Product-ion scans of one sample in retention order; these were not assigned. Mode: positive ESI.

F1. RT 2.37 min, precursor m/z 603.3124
strong (>30%): 244.1131
medium (5-30%): 136.0499 147.0517 169.1111 197.1086 233.1111 245.1159 261.1090 407.1854 603.3120

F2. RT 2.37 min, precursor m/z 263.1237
strong (>30%): 120.0529
medium (5-30%): 70.0299 103.0239 116.0422 121.0558
weak (<5%): 84.0482 110.0422 129.0754 160.0877 170.0452

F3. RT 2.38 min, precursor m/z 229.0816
strong (>30%): 181.0758 183.0704
medium (5-30%): 115.0259 125.0437 142.0399 184.0734
weak (<5%): 153.0776 168.0457 182.0661 229.0811

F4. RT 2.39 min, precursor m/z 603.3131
strong (>30%): 244.1131
medium (5-30%): 136.0497 147.0517 169.1112 197.1086 227.0854 233.1119 245.1160 407.1853 603.3126

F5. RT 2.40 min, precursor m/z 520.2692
strong (>30%): 70.0300 127.0596 129.0753 155.0580 171.0540 183.1277 211.1250 292.1161 293.1013
medium (5-30%): 430.2234

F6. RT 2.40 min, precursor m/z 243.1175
strong (>30%): 84.0115 86.0636 227.0667
medium (5-30%): 70.0306 84.0478 110.0413 120.0529 122.9987 132.0744 199.0690

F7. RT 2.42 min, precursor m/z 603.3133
strong (>30%): 244.1131
medium (5-30%): 70.0300 136.0497 147.0517 169.1111 197.1085 233.1115 245.1160 407.1854 603.3124

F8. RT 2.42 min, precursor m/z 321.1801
strong (>30%): 84.0479 110.0420 166.0381 263.1240
medium (5-30%): 70.0297 120.0527 178.1124 223.1376 234.1068 251.1344

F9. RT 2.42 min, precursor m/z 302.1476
strong (>30%): 70.0300 129.0754 130.0234 136.0498 147.0516 169.1108 197.1085 227.0850 233.1114 244.1122

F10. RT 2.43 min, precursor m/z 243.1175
strong (>30%): 84.0113 86.0638 227.0663
medium (5-30%): 84.0479 98.9450 105.0400 110.0420 120.0525 166.0440 167.0294

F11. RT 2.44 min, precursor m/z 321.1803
strong (>30%): 84.0478 110.0419 166.0381 263.1239
medium (5-30%): 70.0300 120.0528 223.1373 234.1066 235.1030 251.1344

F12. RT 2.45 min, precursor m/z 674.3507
strong (>30%): 244.1129
medium (5-30%): 70.0300 147.0515 155.0573 171.0540 233.1113 245.1156 261.1078 504.2411 505.2435

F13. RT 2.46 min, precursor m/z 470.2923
strong (>30%): 70.0301 127.0597 129.0753 147.0517 155.0577 171.0537 183.1281 189.0662 211.1246 357.2032

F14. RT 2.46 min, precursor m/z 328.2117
strong (>30%): 70.0299 229.1371
medium (5-30%): 84.0479 86.0637 110.0419 120.0527 129.0752 136.0498 169.1108 230.1402

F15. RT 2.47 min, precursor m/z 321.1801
strong (>30%): 84.0478 110.0421 166.0384 263.1239
medium (5-30%): 70.0299 120.0530 178.1123 223.1376 234.1068 251.1345

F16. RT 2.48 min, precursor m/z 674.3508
strong (>30%): 244.1129
medium (5-30%): 147.0514 155.0576 171.0539 233.1113 245.1154 261.1089 268.1511 504.2411 505.2441

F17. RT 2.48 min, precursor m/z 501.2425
strong (>30%): 147.0515 244.1126
medium (5-30%): 70.0298 129.0750 130.0231 155.0569 171.0536 187.0650 227.0849 245.1153

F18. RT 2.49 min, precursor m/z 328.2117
strong (>30%): 70.0299 229.1369
medium (5-30%): 72.0454 84.0479 86.0634 110.0419 120.0525 129.0759 169.1107 183.1281

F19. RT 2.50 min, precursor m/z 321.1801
strong (>30%): 84.0479 110.0418 120.0529 166.0380 263.1238
medium (5-30%): 70.0299 129.0750 223.1371 234.1066 251.1343

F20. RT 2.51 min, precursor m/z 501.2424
strong (>30%): 147.0514 244.1127
medium (5-30%): 70.0298 129.0755 130.0231 155.0575 171.0540 187.0650 227.0856 245.1156

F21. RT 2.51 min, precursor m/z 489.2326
strong (>30%): 217.1147 245.0974
medium (5-30%): 70.0300 120.0527 129.0755 155.0572 171.0538 244.1131 246.1010 341.1717

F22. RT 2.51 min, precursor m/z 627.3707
strong (>30%): 244.1130
medium (5-30%): 147.0518 183.1281 197.1083 211.1255 217.1004 312.1801 318.1540 411.2527 627.3699

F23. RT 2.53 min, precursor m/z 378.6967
strong (>30%): 84.0479 110.0420 127.0596 129.0754 155.0576 166.0380 251.1346 263.1242
medium (5-30%): 70.0300 234.1070

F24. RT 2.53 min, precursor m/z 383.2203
strong (>30%): 127.0595 155.0575
medium (5-30%): 70.0300 86.0634 110.0421 116.0421 128.0625 129.0754 156.0596 215.1204

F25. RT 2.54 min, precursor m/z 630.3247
strong (>30%): 197.1085 217.1002 244.1129 312.1800 411.2529
medium (5-30%): 183.1279 211.1253 318.1546 627.3698 630.3242

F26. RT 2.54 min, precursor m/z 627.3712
strong (>30%): 197.1085 217.1000 244.1129 312.1798 411.2533 627.3708
medium (5-30%): 169.1109 183.1281 211.1254 318.1545

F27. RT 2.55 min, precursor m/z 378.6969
strong (>30%): 70.0300 84.0479 110.0421 129.0754 166.0381 251.1345 263.1241
medium (5-30%): 120.0529 209.0731 234.1070

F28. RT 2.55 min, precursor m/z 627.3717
strong (>30%): 169.1111 183.1283 197.1086 211.1254 217.1003 244.1132 312.1803 318.1549 411.2531 627.3706

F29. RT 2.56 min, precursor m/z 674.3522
strong (>30%): 244.1129
medium (5-30%): 127.0595 129.0754 147.0518 155.0578 171.0543 189.0664 233.1117 245.1149 504.2425

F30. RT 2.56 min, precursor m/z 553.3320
strong (>30%): 244.1131
medium (5-30%): 70.0299 147.0517 183.1282 211.1255 227.0855 245.1153 553.3316
weak (<5%): 169.1112 212.1284

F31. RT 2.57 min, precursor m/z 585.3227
strong (>30%): 171.0541 197.1088 226.1013 486.2520 585.3228
medium (5-30%): 70.0297 169.1112 198.1043 325.1764 339.1929

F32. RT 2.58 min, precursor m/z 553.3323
strong (>30%): 244.1130
medium (5-30%): 70.0300 147.0517 183.1282 211.1253 227.0851 245.1153 553.3316
weak (<5%): 130.0230 169.1109

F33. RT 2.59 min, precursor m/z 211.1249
strong (>30%): 70.0300 138.1017 154.0496 211.1251
medium (5-30%): 86.0638 98.0290 114.0628 153.0416 155.1303 183.1273

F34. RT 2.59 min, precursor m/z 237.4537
strong (>30%): 84.0477 110.0421 120.0520 129.0753
medium (5-30%): 70.0300 86.0641 98.9454 103.0238 178.1118 235.1041

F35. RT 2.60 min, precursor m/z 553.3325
strong (>30%): 244.1129
medium (5-30%): 70.0300 147.0517 183.1281 211.1254 227.0853 245.1158 553.3316
weak (<5%): 130.0232 169.1111

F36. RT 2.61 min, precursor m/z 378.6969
strong (>30%): 84.0479 110.0420 129.0752 166.0380 251.1346 263.1239
medium (5-30%): 70.0300 120.0526 223.1375 234.1070

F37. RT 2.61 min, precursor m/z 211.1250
strong (>30%): 70.0299 138.1018 154.0495 211.1252
medium (5-30%): 86.0638 98.0290 114.0623 153.0414 155.1296 183.1275

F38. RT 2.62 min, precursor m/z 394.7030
strong (>30%): 84.0115 86.0638 102.0245 132.0753 197.1083 241.1131 243.1178 269.1102 286.1377 371.2315

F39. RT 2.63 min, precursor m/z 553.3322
strong (>30%): 244.1130
medium (5-30%): 70.0299 130.0232 147.0517 169.1108 183.1280 211.1252 227.0854 245.1153 553.3313

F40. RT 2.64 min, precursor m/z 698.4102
strong (>30%): 183.1281 211.1256 217.1002 312.1802 318.1547 528.2997
medium (5-30%): 268.1512 294.1683 313.1832 482.2929

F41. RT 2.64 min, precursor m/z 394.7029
strong (>30%): 70.0302 86.0640 102.0246 132.0749 136.0497 169.1108 197.1087 241.1129 286.1371 371.2315

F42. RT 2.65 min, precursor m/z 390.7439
strong (>30%): 84.0479 147.0516 244.1128
medium (5-30%): 70.0298 129.0755 130.0233 181.1121 183.1280 227.0853 341.2440

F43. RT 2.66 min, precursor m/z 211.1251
strong (>30%): 70.0300 114.0627 138.1019 154.0496 211.1252
medium (5-30%): 86.0637 98.0290 153.0423 155.1307 183.1283

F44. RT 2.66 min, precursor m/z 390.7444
strong (>30%): 84.0480 147.0517 183.1284 244.1131
medium (5-30%): 70.0300 129.0756 130.0233 181.1125 227.0852 341.2445

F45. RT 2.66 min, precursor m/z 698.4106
strong (>30%): 183.1282 211.1257 217.1003 312.1803 318.1550 528.3004
medium (5-30%): 268.1512 294.1684 313.1829 482.2925

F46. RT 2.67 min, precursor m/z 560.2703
strong (>30%): 169.0748 245.0974
medium (5-30%): 70.0299 120.0529 141.0770 217.1150 246.1006 316.1541 392.1736 560.2703

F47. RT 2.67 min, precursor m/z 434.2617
strong (>30%): 147.0516 244.1130
medium (5-30%): 70.0300 129.0754 130.0232 216.1159 227.0855 245.1155 315.1913 428.2805

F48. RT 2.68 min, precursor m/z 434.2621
strong (>30%): 129.0754 147.0516 244.1129
medium (5-30%): 70.0301 130.0230 216.1158 227.0850 245.1160 302.1376 428.2804

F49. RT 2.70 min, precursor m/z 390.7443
strong (>30%): 70.0297 84.0480 86.0637 120.0527 129.0751 136.0499 147.0517 183.1278 229.1379 244.1136

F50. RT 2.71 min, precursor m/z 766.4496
strong (>30%): 129.0757 399.2531 766.4490
medium (5-30%): 169.1115 197.1088 268.1513 465.2417 564.3130 635.3519 764.4333

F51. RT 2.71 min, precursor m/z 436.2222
strong (>30%): 129.0756 244.1129 263.1244 302.1380
medium (5-30%): 70.0300 84.0478 110.0420 147.0517 188.0499 311.1597

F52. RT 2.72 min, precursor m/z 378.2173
strong (>30%): 70.0301 120.0530 155.0576 183.1284 244.1496 337.2131
medium (5-30%): 127.0593 129.0756 147.0882 365.2095

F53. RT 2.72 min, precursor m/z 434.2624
strong (>30%): 110.0421 129.0754 263.1240 302.1374
medium (5-30%): 70.0298 84.0478 120.0528 176.0963 244.1130 264.1270

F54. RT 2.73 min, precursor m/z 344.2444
strong (>30%): 70.0298 86.0639 229.1373
medium (5-30%): 84.0480 120.0529 129.0750 142.0967 183.1281 187.1233 199.1605

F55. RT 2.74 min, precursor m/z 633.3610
strong (>30%): 147.0516 183.1281 211.1252 260.1456 357.2038
medium (5-30%): 70.0299 130.0232 136.0497 249.1439 358.2069

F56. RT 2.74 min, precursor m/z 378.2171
strong (>30%): 120.0528 155.0573 183.1280 244.1492 337.2128
medium (5-30%): 70.0300 127.0595 129.0754 147.0882 252.1189

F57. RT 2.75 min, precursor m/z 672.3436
strong (>30%): 136.0494 147.0517 169.1112 197.1085 233.1115 556.3143 669.4017 672.3432
medium (5-30%): 183.1281 211.1255

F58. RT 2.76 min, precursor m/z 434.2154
strong (>30%): 110.0421 129.0755 263.1243
medium (5-30%): 70.0300 84.0479 120.0529 166.0383 251.1345 264.1273 355.1522

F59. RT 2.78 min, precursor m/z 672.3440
strong (>30%): 147.0522 171.0541 183.1283 189.0663 197.1093 211.1252 233.1117 556.3145 669.4004 672.3444

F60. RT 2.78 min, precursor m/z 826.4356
strong (>30%): 502.2476 826.4355
medium (5-30%): 155.0571 171.0538 183.1283 189.0662 211.1248 212.0848 244.1130 325.1768

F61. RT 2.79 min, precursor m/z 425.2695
strong (>30%): 70.0300 155.0578 169.1112 183.1281 197.1087 211.1253
medium (5-30%): 116.0422 215.1203 217.1152 244.1493

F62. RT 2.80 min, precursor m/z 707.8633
strong (>30%): 143.0928 147.0519 233.1115 261.1086 496.3090 622.8083 623.3088
medium (5-30%): 397.2371 492.7461 623.8096

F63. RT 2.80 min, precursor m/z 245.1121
strong (>30%): 120.0529 154.0496
medium (5-30%): 70.0301 98.0289 103.0241 153.0420 172.0899 217.1159 245.1124
weak (<5%): 155.0520

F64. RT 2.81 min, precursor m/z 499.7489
strong (>30%): 86.0641 129.0752 133.0343 189.0661 229.0841
medium (5-30%): 70.0298 120.0529 155.0575 201.0872 369.1686

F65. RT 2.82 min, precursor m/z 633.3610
strong (>30%): 183.1281 211.1255 292.1166 293.1013 310.1282 339.1927 520.2744 633.3604
medium (5-30%): 242.1333 452.2816

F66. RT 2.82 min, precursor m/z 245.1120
strong (>30%): 120.0528 154.0497
medium (5-30%): 70.0300 98.0296 103.0244 153.0417 155.0532 172.0896 217.1152 245.1119

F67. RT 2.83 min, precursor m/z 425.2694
strong (>30%): 70.0302 120.0528 136.0500 155.0575 169.1111 183.1277 197.1084 211.1256 217.1152 263.1241

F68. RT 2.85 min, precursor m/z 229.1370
strong (>30%): 70.0297
medium (5-30%): 71.0358 110.0415 111.0274 115.0256 125.0481 130.0379 144.0568 181.0763 187.0654

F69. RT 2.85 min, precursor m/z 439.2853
strong (>30%): 229.1374 326.1962
medium (5-30%): 70.0300 86.0640 98.0291 126.0278 183.1279 211.1253 230.1404 327.1990

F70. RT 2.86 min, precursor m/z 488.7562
strong (>30%): 229.1374
medium (5-30%): 70.0300 136.0497 230.1404 235.1272 244.1130
weak (<5%): 116.0419 147.0518 227.0850 245.1129

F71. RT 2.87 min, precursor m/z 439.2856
strong (>30%): 229.1374 326.1964
medium (5-30%): 70.0299 86.0639 98.0290 126.0276 183.1280 211.1254 230.1405 327.1995

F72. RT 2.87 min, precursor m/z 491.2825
strong (>30%): 70.0299 136.0495 229.1371 245.1122
medium (5-30%): 116.0421 120.0527 129.0753 230.1400 235.1273 244.1128

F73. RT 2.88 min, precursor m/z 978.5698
strong (>30%): 244.1131 735.4422 978.5671
medium (5-30%): 245.1154 426.2284 440.2443 539.3160 707.4465 736.4452 976.5609

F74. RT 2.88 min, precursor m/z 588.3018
strong (>30%): 166.0634 169.1110 197.1084 263.1245 326.1600
medium (5-30%): 70.0302 120.0526 181.0759 209.0732 264.1275

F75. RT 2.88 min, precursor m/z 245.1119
strong (>30%): 120.0527 154.0495
medium (5-30%): 70.0299 98.0292 103.0240 153.0416 172.0898 217.1153 245.1125
weak (<5%): 155.0522

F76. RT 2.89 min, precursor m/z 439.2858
strong (>30%): 229.1375 326.1964
medium (5-30%): 70.0301 86.0639 98.0292 126.0278 183.1279 211.1253 230.1407 327.1997

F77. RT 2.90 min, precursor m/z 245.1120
strong (>30%): 120.0528 154.0496
medium (5-30%): 70.0300 98.0291 103.0240 153.0418 172.0896 217.1150 245.1124
weak (<5%): 121.0562

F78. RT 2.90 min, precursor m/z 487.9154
strong (>30%): 116.0422 129.0754 226.1375 227.0851 245.1123
medium (5-30%): 70.0299 84.0479 120.0529 136.0496 169.1108

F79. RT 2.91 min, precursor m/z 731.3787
strong (>30%): 116.0423 129.0755 227.0852 389.1775 731.3777
medium (5-30%): 226.1375 240.1182 326.1601 673.8445 674.3469

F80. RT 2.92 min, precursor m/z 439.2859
strong (>30%): 183.1281 229.1375 326.1963
medium (5-30%): 70.0301 86.0639 98.0293 126.0276 211.1254 230.1407 327.1995

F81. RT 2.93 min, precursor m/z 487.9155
strong (>30%): 70.0300 84.0480 116.0423 129.0755 136.0498 169.1111 226.1375 227.0853 245.1123 263.1243

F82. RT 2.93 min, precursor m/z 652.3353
strong (>30%): 211.1256 279.1205
medium (5-30%): 70.0300 136.0499 183.1282 233.1115 280.1238 374.1989 442.1918 652.3342

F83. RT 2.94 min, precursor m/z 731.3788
strong (>30%): 116.0423 129.0756 226.1376 227.0856 244.1495 302.1585 731.3751
medium (5-30%): 171.0539 389.1782 673.8467

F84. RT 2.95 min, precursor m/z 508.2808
strong (>30%): 136.0499 155.0578 183.1283 217.1154 233.1116 244.1497 245.1125 261.1085 337.2135 365.2096

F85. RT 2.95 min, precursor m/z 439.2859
strong (>30%): 183.1282 211.1255 229.1376
medium (5-30%): 70.0301 86.0639 184.1315 230.1406 326.1966
weak (<5%): 116.0422 212.1283

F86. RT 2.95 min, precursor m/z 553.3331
strong (>30%): 200.1198 229.1375 326.1964
medium (5-30%): 70.0299 86.0639 155.0941 183.0917 228.1166 230.1405 327.1993

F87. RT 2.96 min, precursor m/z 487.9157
strong (>30%): 70.0301 84.0478 116.0423 129.0755 136.0497 169.1112 226.1373 227.0856 263.1240
medium (5-30%): 120.0528

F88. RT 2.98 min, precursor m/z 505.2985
strong (>30%): 70.0299 136.0498 155.0577 183.1281 217.1154 229.1375 244.1494 337.2134 365.2095
medium (5-30%): 252.1189

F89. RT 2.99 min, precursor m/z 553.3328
strong (>30%): 229.1376 326.1964
medium (5-30%): 70.0299 183.1285 200.1198 211.1254 230.1409 247.0951 263.1248 327.1996

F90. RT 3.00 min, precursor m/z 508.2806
strong (>30%): 136.0497 217.1153 229.1373 244.1495 337.2132 365.2095
medium (5-30%): 70.0300 155.0576 183.1281 233.1115

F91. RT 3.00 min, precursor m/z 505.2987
strong (>30%): 70.0301 136.0497 155.0576 183.1282 217.1155 229.1375 244.1493 337.2132
medium (5-30%): 252.1188 365.2092

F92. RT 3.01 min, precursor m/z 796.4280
strong (>30%): 183.1281 211.1257 292.1167 293.1012 310.1281 339.1927 520.2736 521.2769
medium (5-30%): 249.1440 277.1409

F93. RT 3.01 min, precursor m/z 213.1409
strong (>30%): 72.0456 140.1178
medium (5-30%): 72.0107 84.0484 86.0638 113.0059 114.0627 138.1010 168.1154 185.1439

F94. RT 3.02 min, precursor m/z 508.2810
strong (>30%): 70.0301 136.0496 155.0576 183.1281 217.1150 229.1373 233.1114 244.1492 337.2131 365.2092

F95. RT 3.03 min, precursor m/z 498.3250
strong (>30%): 127.0596 155.0576
medium (5-30%): 70.0302 86.0638 156.0605 183.1281 240.1541 268.1511 339.2290
weak (<5%): 269.1540

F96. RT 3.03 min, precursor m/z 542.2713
strong (>30%): 169.1111 263.1241
medium (5-30%): 70.0299 120.0527 129.0756 136.0498 197.1083 215.1206 226.1375 264.1272

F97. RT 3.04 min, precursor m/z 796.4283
strong (>30%): 183.1279 211.1251 292.1158 293.1006 310.1276 339.1916 520.2734 521.2747
medium (5-30%): 171.0546 254.1347

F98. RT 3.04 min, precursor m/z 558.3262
strong (>30%): 263.1242 360.1824
medium (5-30%): 70.0299 136.0496 155.0578 183.1283 217.1153 264.1274 337.2130 361.1852

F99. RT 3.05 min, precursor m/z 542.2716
strong (>30%): 169.1110 263.1241
medium (5-30%): 70.0299 120.0532 129.0753 136.0494 155.0580 197.1087 226.1376 264.1272

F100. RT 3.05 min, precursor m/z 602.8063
strong (>30%): 104.0229 116.0422 136.0496 217.1153 226.1377 227.0854 245.1112 376.1613
medium (5-30%): 70.0300 120.0528

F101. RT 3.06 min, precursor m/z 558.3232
strong (>30%): 136.0496 263.1242 360.1823
medium (5-30%): 70.0301 155.0578 183.1282 217.1152 244.1495 337.2134 361.1855

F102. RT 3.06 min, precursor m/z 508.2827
strong (>30%): 70.0302 127.0594 136.0497 155.0575 183.1280 217.1154 229.1372 233.1114 244.1490 337.2132

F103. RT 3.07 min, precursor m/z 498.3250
strong (>30%): 127.0591 155.0574
medium (5-30%): 70.0299 86.0640 110.0413 120.0527 129.0755 136.0501 183.1276 268.1512

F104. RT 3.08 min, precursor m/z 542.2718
strong (>30%): 70.0297 169.1108 263.1244
medium (5-30%): 120.0527 129.0755 136.0497 197.1089 215.1207 226.1374 264.1269

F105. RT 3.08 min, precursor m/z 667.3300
strong (>30%): 116.0423 185.0714 217.1153 226.1375 227.0855 233.0783 245.1113
medium (5-30%): 167.0591 261.0753 537.2842

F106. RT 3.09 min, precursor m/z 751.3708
strong (>30%): 166.0636 169.1111 197.1082 233.1121 261.1086 263.1246 326.1606 360.1833 489.2306 751.3695

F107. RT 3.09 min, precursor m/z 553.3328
strong (>30%): 229.1374 263.1241 326.1961
medium (5-30%): 70.0302 129.0756 136.0502 183.1279 200.1196 327.1995 360.1825

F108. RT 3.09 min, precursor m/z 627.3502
strong (>30%): 155.0576 183.1279 217.1153 229.1377 286.1628 337.2126 365.2094 383.2204 484.2878 627.3499

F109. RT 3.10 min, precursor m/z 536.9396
strong (>30%): 263.1244
medium (5-30%): 70.0300 84.0480 129.0755 136.0497 169.1111 197.1088 226.1377 264.1277 389.1780

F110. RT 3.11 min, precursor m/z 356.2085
strong (>30%): 84.0116 86.0639 129.0392 197.1086
medium (5-30%): 70.0304 87.0672 110.0416 120.0517 132.0760 198.1106

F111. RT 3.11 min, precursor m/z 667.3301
strong (>30%): 70.0300 116.0422 185.0710 211.1252 217.1155 226.1378 227.0851 233.0787 245.1112 263.1243

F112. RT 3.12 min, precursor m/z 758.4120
strong (>30%): 227.0856 344.1720 588.3024
medium (5-30%): 199.0880 217.1155 245.1119 268.1513 302.1591 345.1751 589.3055

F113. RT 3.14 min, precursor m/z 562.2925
strong (>30%): 263.1243
medium (5-30%): 70.0300 120.0529 166.0636 217.1155 226.1375 264.1277 326.1609 373.2157 536.2844

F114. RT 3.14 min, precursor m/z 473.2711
strong (>30%): 70.0300 183.1280 263.1238
medium (5-30%): 86.0636 120.0528 169.1112 211.1248 217.1151 229.1376 264.1270

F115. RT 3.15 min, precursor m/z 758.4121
strong (>30%): 227.0856 344.1718
medium (5-30%): 199.0884 217.1152 245.1118 263.1239 268.1510 345.1750 588.3005 589.3048

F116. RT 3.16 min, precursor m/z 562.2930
strong (>30%): 263.1241
medium (5-30%): 70.0299 120.0530 129.0754 166.0632 217.1157 226.1377 264.1274 326.1601 536.2842

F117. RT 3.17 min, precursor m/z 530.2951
strong (>30%): 127.0596 155.0576 229.1376
medium (5-30%): 70.0299 120.0528 183.1282 217.1157 230.1404 284.1253
weak (<5%): 156.0603

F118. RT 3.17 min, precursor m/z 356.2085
strong (>30%): 84.0118 86.0638 197.1081
medium (5-30%): 87.0665 110.0425 129.0396 132.0756 141.0413 198.1114
weak (<5%): 152.0494

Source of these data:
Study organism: Skin microbe isolates
Instrument: impact HD
Preparation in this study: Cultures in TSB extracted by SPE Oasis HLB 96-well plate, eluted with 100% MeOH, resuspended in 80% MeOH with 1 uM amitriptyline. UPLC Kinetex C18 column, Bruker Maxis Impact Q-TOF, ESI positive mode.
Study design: Bacterial and fungal isolates from healthy human skin were grown in TSB and their culture extracts profiled by LC-MS/MS. The dataset is a metabolomic resource of individual isolates, with internal QC runs and no designed comparison groups.
Material: culture extract of skin isolate
Extract: SPE HLB, 100% MeOH elution
Setting: human skin isolate
Medium: TSB
Data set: Human Skin Microbiome Isolates
Keywords: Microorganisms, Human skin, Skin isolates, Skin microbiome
